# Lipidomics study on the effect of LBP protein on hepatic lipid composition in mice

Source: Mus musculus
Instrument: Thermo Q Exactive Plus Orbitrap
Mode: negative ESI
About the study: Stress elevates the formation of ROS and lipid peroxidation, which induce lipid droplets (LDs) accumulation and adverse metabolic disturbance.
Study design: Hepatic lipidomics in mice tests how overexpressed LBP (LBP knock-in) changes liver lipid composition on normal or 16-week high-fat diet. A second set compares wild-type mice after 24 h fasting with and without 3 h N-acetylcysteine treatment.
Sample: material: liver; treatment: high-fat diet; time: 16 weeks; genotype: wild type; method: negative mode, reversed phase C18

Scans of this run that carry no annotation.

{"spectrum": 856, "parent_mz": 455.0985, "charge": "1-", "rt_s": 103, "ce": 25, "msms": [[77.9910,10],[112.9838,100],[168.0366,12],[174.9533,13],[318.9089,11],[396.3310,10]]}

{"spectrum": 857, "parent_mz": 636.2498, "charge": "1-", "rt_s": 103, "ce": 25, "msms": [[293.7938,17],[303.2317,100],[327.2317,20],[337.0225,15],[500.2757,83],[573.7244,17]]}

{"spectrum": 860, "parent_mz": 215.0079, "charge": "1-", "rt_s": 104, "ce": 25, "msms": [[214.9583,1],[215.0078,100],[215.1265,1]]}

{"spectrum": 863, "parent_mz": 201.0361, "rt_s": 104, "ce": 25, "msms": [[89.0226,100],[139.1109,3],[201.0363,11]]}

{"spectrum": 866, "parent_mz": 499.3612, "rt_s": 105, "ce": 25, "msms": [[105.0326,7],[109.0908,7],[125.0953,89],[157.0099,8],[187.0957,53],[243.1204,33],[249.9277,7],[255.2310,100],[261.1321,48],[263.0050,10],[282.9072,7],[323.8531,7],[381.9828,9],[499.3594,32]]}

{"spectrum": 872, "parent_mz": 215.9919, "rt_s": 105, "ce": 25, "msms": [[89.0230,1],[104.0336,4],[144.0071,2],[215.9915,100]]}

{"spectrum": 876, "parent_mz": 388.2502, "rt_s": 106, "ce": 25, "msms": [[88.0489,1],[89.0225,2],[100.9305,1],[317.7327,1],[388.2501,100]]}

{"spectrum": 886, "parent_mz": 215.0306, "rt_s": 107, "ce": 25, "msms": [[214.9586,1],[215.0078,100],[215.0470,1],[215.0565,1],[215.1255,1]]}

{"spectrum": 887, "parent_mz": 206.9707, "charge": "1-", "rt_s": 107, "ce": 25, "msms": [[118.9912,15],[121.0278,2],[138.9993,2],[161.0437,7],[162.9809,100],[206.9710,45]]}

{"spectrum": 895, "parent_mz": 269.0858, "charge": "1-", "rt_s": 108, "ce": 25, "msms": [[89.0226,100]]}

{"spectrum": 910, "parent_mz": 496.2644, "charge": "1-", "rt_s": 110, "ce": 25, "msms": [[78.9573,11],[110.9205,8],[138.9418,7],[152.9941,100],[154.0611,8],[162.8848,8],[195.8226,8],[265.8509,8],[409.2334,86],[496.2677,10]]}

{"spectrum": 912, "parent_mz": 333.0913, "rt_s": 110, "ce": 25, "msms": [[89.0227,100],[112.9837,33],[174.9534,10],[180.9099,14],[196.8824,10],[203.0116,7],[230.7552,8],[243.0613,27],[248.8974,16],[265.1468,28],[295.1656,6]]}

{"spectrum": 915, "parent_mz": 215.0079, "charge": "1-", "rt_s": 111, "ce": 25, "msms": [[215.0077,100],[215.0466,1],[215.0568,1],[215.1267,1]]}

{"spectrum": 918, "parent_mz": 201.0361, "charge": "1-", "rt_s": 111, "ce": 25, "msms": [[89.0226,100],[139.1108,5],[157.0854,2],[201.0367,10]]}

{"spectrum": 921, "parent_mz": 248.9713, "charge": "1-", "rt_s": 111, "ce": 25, "msms": [[112.9837,36],[136.9077,2],[142.9910,3],[151.0247,2],[152.9160,2],[180.9104,33],[198.9202,2],[203.0109,3],[203.8069,1],[248.9712,100]]}

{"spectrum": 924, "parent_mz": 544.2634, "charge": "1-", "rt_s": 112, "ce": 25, "msms": [[152.9938,100],[171.0038,7],[196.0367,7],[279.2309,100],[400.9244,5],[457.2323,40],[476.2755,55],[544.2628,15]]}

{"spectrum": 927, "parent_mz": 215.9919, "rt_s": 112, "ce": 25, "msms": [[89.0226,1],[104.0335,2],[144.0072,2],[215.9918,100]]}

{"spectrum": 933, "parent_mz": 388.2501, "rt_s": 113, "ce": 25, "msms": [[124.0061,2],[174.9539,3],[184.0806,3],[236.0134,3],[288.2606,3],[301.9028,3],[388.2500,100]]}

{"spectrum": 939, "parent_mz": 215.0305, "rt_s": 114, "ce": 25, "msms": [[214.9583,1],[215.0077,100],[215.0466,1],[215.0556,1],[215.1266,1]]}

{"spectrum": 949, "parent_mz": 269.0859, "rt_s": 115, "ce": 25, "msms": [[89.0226,100],[223.0177,2],[227.0768,2]]}

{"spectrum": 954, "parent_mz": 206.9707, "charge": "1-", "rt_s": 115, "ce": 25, "msms": [[118.9911,13],[138.9998,2],[161.0436,9],[162.9809,100],[206.9708,43]]}

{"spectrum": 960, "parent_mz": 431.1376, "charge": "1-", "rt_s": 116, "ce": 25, "msms": [[89.0227,100],[97.0276,8],[101.0225,18],[113.0226,21],[115.0378,5],[143.0330,7],[158.9760,6],[161.0436,43],[174.9539,7],[179.0537,19],[187.9230,5],[221.0642,15],[239.3023,5],[266.9442,6],[278.9119,7],[294.8873,9],[375.0090,6]]}

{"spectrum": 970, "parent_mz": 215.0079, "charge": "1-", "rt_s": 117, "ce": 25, "msms": [[214.9581,1],[215.0078,100],[215.1262,1]]}

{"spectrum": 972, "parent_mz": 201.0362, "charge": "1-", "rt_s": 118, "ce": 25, "msms": [[89.0226,100],[139.1109,6],[157.0854,2],[183.1007,4],[201.0367,11]]}

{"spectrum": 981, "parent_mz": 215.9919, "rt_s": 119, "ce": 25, "msms": [[89.0227,1],[104.0334,2],[144.0071,2],[215.9917,100]]}

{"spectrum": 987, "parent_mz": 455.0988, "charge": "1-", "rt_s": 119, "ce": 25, "msms": [[110.9187,28],[112.9837,100],[168.0193,25],[231.1072,24],[278.8216,19],[318.9056,71]]}

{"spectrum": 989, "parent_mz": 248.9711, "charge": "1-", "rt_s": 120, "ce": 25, "msms": [[80.0771,1],[110.9183,1],[112.9838,30],[165.1478,1],[180.9103,30],[183.9673,1],[198.9221,2],[203.0127,3],[215.0499,1],[248.9711,100]]}

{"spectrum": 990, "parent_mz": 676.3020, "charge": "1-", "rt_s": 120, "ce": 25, "msms": [[96.9583,4],[112.9838,100],[180.9711,10],[480.3069,3]]}

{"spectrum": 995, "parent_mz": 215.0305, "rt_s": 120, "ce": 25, "msms": [[214.9582,1],[215.0078,100],[215.0467,1],[215.0557,1],[215.1262,1]]}

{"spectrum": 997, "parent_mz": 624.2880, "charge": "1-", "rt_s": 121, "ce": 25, "msms": [[101.0226,67],[110.9220,26],[128.9576,100],[226.8430,78],[255.2310,60],[423.1976,23],[449.6723,24],[480.3058,77]]}

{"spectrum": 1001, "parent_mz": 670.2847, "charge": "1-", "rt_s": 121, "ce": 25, "msms": [[146.9592,23],[174.9542,100]]}

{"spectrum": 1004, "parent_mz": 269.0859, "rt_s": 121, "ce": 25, "msms": [[89.0227,100]]}

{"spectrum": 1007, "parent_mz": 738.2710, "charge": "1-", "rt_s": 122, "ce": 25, "msms": [[146.9592,6],[174.9541,100],[242.9419,10],[363.2500,2]]}

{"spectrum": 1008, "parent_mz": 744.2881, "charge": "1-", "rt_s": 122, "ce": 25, "msms": [[112.9838,100],[144.8878,3],[164.9256,3],[172.9516,2],[180.9105,3],[180.9704,9],[226.8079,5],[248.8979,13],[248.9578,6],[476.2997,3],[535.8157,2]]}

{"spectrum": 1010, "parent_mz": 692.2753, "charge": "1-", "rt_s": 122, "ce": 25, "msms": [[102.9553,4],[112.9838,100],[155.0498,3],[157.8523,3],[171.1010,5],[255.2302,6],[272.7552,3],[480.3066,8],[627.6746,3]]}

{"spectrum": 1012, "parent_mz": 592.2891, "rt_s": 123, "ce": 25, "msms": [[78.9570,2],[79.9555,2],[96.9583,100],[224.0674,2]]}

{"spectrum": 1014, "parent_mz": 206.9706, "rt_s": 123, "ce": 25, "msms": [[118.9912,15],[161.0435,5],[162.9810,100],[206.9709,42]]}

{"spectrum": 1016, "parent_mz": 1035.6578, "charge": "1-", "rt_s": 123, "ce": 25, "msms": [[224.0670,3],[227.0227,3],[255.2310,36],[480.3064,100],[540.3280,6]]}

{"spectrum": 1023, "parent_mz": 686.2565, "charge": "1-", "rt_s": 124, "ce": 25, "msms": [[84.0858,8],[96.9584,13],[102.9472,26],[145.9398,10],[146.9365,100],[190.9261,46],[341.9993,11],[431.9259,8],[536.2417,37],[580.2316,47],[626.2314,25]]}

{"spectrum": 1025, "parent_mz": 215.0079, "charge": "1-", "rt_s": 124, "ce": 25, "msms": [[214.9591,1],[215.0078,100],[215.0465,1],[215.0564,1]]}

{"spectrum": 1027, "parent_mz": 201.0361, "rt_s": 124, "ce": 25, "msms": [[89.0226,100],[139.1109,4],[183.1005,3],[201.0366,10]]}

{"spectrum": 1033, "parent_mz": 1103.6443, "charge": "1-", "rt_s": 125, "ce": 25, "msms": [[112.9839,100],[119.1384,3],[144.8772,4],[213.1882,4],[230.2203,5],[255.2291,6],[278.7266,3],[480.3066,18],[665.7962,4]]}

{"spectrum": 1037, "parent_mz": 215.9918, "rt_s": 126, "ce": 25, "msms": [[89.0226,1],[104.0334,2],[144.0071,2],[215.9915,100]]}

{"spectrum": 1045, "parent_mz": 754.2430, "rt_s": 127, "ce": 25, "msms": [[79.0526,7],[112.9838,23],[164.9266,12],[174.9542,100],[296.0662,7],[303.0732,8],[385.6838,8],[656.2042,7],[667.5339,7]]}

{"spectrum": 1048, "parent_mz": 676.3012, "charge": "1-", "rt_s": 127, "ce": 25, "msms": [[96.9584,2],[112.9838,100],[180.9710,9],[480.3066,3]]}

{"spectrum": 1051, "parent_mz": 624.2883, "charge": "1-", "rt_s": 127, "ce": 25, "msms": [[101.0225,30],[120.0838,15],[128.9581,92],[255.2314,55],[396.0939,17],[466.1748,18],[480.3064,100],[531.3966,23],[620.0454,17]]}

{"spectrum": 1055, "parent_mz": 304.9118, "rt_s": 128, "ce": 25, "msms": [[146.9590,17],[174.9541,100],[276.9179,2],[304.9129,4]]}

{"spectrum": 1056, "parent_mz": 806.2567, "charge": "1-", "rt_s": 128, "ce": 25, "msms": [[80.9256,4],[91.9244,4],[112.9840,4],[146.9603,6],[174.9543,100],[242.9411,31],[383.1490,4],[438.5242,4],[455.4205,4],[506.8594,4],[521.1725,6]]}

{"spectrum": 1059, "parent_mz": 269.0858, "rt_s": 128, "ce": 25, "msms": [[89.0227,100]]}

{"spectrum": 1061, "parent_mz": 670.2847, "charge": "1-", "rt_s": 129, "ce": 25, "msms": [[146.9593,22],[174.9541,100]]}

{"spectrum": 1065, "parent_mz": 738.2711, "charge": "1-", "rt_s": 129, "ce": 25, "msms": [[146.9592,6],[174.9541,100],[242.9426,12],[489.2020,2],[713.0209,2]]}

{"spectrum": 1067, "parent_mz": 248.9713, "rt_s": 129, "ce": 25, "msms": [[87.0637,1],[112.9838,29],[142.9912,2],[144.8771,1],[180.9105,27],[198.9202,1],[203.0119,3],[245.9896,1],[248.9713,100]]}

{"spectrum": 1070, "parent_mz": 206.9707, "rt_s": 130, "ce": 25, "msms": [[118.9912,15],[161.0435,5],[162.9809,100],[206.9708,47]]}

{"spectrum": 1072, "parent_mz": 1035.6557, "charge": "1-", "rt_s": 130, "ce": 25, "msms": [[90.0132,2],[110.9323,2],[121.9171,2],[224.0666,4],[227.0329,7],[255.2316,34],[480.3062,100],[483.4186,3],[540.3264,9]]}

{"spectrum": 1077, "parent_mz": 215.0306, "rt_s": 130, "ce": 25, "msms": [[214.9588,1],[215.0078,100],[215.0466,1],[215.0571,1],[215.1260,1]]}

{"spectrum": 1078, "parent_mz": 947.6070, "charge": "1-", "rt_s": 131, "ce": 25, "msms": [[132.0412,2],[174.9547,3],[196.0355,6],[255.2312,86],[308.0756,3],[452.2752,100],[452.3451,6],[615.6750,3],[931.4515,3]]}

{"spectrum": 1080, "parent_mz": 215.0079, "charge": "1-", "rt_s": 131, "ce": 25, "msms": [[214.9587,1],[215.0078,100],[215.0468,1],[215.0561,1],[215.1257,1]]}

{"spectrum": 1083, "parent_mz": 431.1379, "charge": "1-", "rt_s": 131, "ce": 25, "msms": [[89.0227,100],[101.0231,15],[161.0438,39],[168.0307,9],[174.9542,8],[179.0533,21],[221.0654,12],[294.8875,18],[397.6899,10]]}

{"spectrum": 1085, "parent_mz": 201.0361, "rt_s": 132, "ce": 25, "msms": [[89.0226,100],[139.1109,7],[157.0848,3],[183.0640,2],[183.1008,4],[201.0365,11]]}

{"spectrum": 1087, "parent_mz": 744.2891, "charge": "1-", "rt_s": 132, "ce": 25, "msms": [[77.0945,5],[92.9146,4],[110.9157,5],[112.9838,100],[180.9710,8],[230.0908,5],[230.1154,4],[248.8988,13],[248.9568,5],[289.7507,4],[369.1236,5]]}

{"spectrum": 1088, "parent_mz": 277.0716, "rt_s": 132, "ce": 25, "msms": [[110.9224,3],[157.0287,12],[160.9762,2],[165.0389,4],[174.9544,8],[187.0396,21],[192.9885,3],[208.9520,3],[217.0504,10],[277.0718,100]]}

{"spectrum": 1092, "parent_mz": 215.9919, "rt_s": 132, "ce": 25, "msms": [[89.0223,1],[104.0336,2],[144.0069,3],[172.0022,1],[215.9913,100]]}

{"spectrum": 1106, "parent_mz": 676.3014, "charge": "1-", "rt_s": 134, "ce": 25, "msms": [[96.9583,2],[112.9837,100],[180.9707,9],[247.9250,3],[297.9984,4],[325.9927,4],[411.2068,2],[562.2406,24],[630.2217,3]]}

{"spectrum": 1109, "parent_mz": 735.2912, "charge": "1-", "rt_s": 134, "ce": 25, "msms": [[110.9248,2],[152.9942,11],[241.0107,5],[283.2632,8],[311.7374,2],[315.0474,7],[343.2370,2],[419.2569,5],[558.7173,2],[567.6511,2],[599.3168,100]]}

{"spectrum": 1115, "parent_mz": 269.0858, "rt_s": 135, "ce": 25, "msms": [[89.0226,100],[225.2197,2]]}

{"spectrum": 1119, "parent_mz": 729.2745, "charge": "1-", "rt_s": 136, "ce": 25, "msms": [[236.9460,11],[254.9574,11],[342.9714,10],[371.0043,19],[372.9054,4],[398.9993,20],[417.0088,100],[510.1710,4],[637.2686,12],[683.2711,21]]}

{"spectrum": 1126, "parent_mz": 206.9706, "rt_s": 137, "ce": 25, "msms": [[118.9911,17],[121.0276,3],[161.0438,5],[162.9808,100],[206.9706,46]]}

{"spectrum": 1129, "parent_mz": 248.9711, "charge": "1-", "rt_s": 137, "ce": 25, "msms": [[112.9836,39],[142.9907,4],[152.9152,2],[160.1724,1],[180.9100,34],[198.9214,2],[203.0123,5],[220.9021,2],[248.9711,100]]}

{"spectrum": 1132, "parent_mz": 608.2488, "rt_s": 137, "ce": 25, "msms": [[112.9837,100],[164.9256,6],[168.0408,4],[196.0357,10],[279.9894,7],[295.9838,5],[297.9973,24],[357.3127,4],[362.1252,4],[401.1732,8],[424.6677,4],[445.1618,5],[456.3565,4],[562.2414,64],[608.2477,5]]}

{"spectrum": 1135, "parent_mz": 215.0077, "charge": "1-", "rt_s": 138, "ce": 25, "msms": [[215.0076,100],[215.0467,1],[215.0569,1]]}

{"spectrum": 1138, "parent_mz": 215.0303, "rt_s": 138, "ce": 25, "msms": [[214.9591,1],[214.9689,1],[215.0076,100],[215.0468,1],[215.0567,1],[215.1266,1]]}

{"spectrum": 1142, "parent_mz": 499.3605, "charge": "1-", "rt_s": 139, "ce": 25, "msms": [[125.0952,98],[153.8982,6],[187.0951,52],[227.8945,20],[243.1210,44],[255.2311,100],[261.1325,39],[294.8836,11],[295.2419,7],[304.9116,9],[399.1902,7],[499.3599,43]]}

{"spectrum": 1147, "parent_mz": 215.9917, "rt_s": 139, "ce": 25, "msms": [[104.0337,1],[144.0071,2],[215.9917,100]]}

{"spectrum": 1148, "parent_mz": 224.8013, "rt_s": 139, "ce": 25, "msms": [[89.0226,2],[112.9839,1],[126.9031,6],[131.0109,1],[157.0097,1],[181.1219,1],[188.9090,1],[224.8013,100]]}
